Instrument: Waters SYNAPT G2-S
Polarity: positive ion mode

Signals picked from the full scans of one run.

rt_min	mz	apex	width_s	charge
14.54	337.273	5.5e3	69	-
14.54	722.514	5.4e3	67	-
14.54	869.671	4.6e3	52	-
14.59	777.572	5.8e3	35	-
14.59	269.248	5.7e3	67	-
14.59	777.547	5.5e3	43	-
14.59	340.761	4.1e3	52	-
14.65	777.617	6.0e3	29	-
14.65	793.592	5.4e3	32	-
14.65	549.522	4.9e3	53	-
14.65	756.635	4.5e3	20	-
14.70	481.391	6.4e3	61	-
14.70	1036.772	5.5e3	107	-
14.70	553.508	5.0e3	73	-
14.70	563.537	4.7e3	34	-
14.70	785.625	4.6e3	12	-
14.70	202.181	4.3e3	53	-
14.75	801.602	4.8e3	29	-
14.75	619.565	4.2e3	15	-
14.80	713.567	6.6e3	32	-
14.80	791.614	5.7e3	26	-
14.80	805.600	5.3e3	32	-
14.80	573.520	4.5e3	40	-
14.80	857.688	4.2e3	15	-
14.80	599.535	4.2e3	26	-
14.85	577.553	6.1e3	52	-
14.85	603.570	5.3e3	32	-
14.85	794.684	5.0e3	14	-
14.85	653.907	4.5e3	69	-
14.90	675.553	6.0e3	26	-
14.90	691.529	5.2e3	17	-
14.90	551.539	4.9e3	46	-
14.90	701.565	4.8e3	23	-
14.95	511.399	5.5e3	46	-
14.95	397.330	4.8e3	17	-
15.03	633.580	6.1e3	29	-
15.08	591.569	5.2e3	38	-
15.08	857.697	4.6e3	17	-
15.08	603.498	4.5e3	29	-
15.08	601.552	4.3e3	23	-
15.13	699.593	6.1e3	18	-
15.13	829.633	5.8e3	46	-
15.13	813.653	5.4e3	43	-
15.13	549.453	4.7e3	29	-
15.13	326.378	4.7e3	61	-
15.13	627.568	4.5e3	29	-
15.18	437.363	6.7e3	18	-
15.18	855.650	6.6e3	35	-
15.18	621.582	5.9e3	21	-
15.18	839.669	5.6e3	29	-
15.23	814.674	6.4e3	21	-
15.23	835.606	6.2e3	26	-
15.23	853.687	5.1e3	18	-
15.28	869.664	6.5e3	29	-
15.28	698.628	6.5e3	20	-
15.28	557.529	6.2e3	26	-
15.28	827.668	6.0e3	40	-
15.28	605.584	6.0e3	37	-
15.28	647.597	5.5e3	12	-
15.28	703.549	5.1e3	49	-
15.28	137.096	4.2e3	29	-
15.33	551.468	5.5e3	61	-
15.33	425.367	5.1e3	26	-
15.33	579.569	4.9e3	35	-
15.43	833.654	5.9e3	41	-
15.43	816.679	5.8e3	35	-
15.43	809.605	5.7e3	14	-
15.43	349.183	4.9e3	148	-
15.43	831.697	4.8e3	32	-
15.43	855.741	4.8e3	17	-
15.51	788.677	6.5e3	23	-
15.51	909.695	5.9e3	17	-
15.56	823.622	6.2e3	12	-
15.56	897.697	5.9e3	17	-
15.56	886.701	5.9e3	26	-
15.56	807.646	5.4e3	12	-
15.61	830.692	6.5e3	35	-
15.61	689.603	6.2e3	15	-
15.61	312.168	4.5e3	12	-
15.66	618.516	4.8e3	32	-
15.66	214.253	4.4e3	52	-
15.71	937.724	6.6e3	32	-
15.71	579.500	5.5e3	29	-
15.71	921.743	5.2e3	29	-
15.71	883.734	5.1e3	21	-
15.71	85.102	4.9e3	152	-
15.71	923.760	4.9e3	26	-
15.81	537.452	5.2e3	50	-
15.86	533.386	4.8e3	625	-
15.91	593.512	5.7e3	26	-
16.09	852.769	5.8e3	18	-
16.19	297.242	6.3e3	37	-
16.29	889.719	5.7e3	24	-
16.34	121.101	5.5e3	50	-
16.73	149.132	6.2e3	78	-
16.83	552.332	5.3e3	21	-
17.01	273.258	5.9e3	35	-
17.59	339.110	6.1e3	35	-
18.27	340.293	6.4e3	67	-
18.56	897.780	6.1e3	47	-
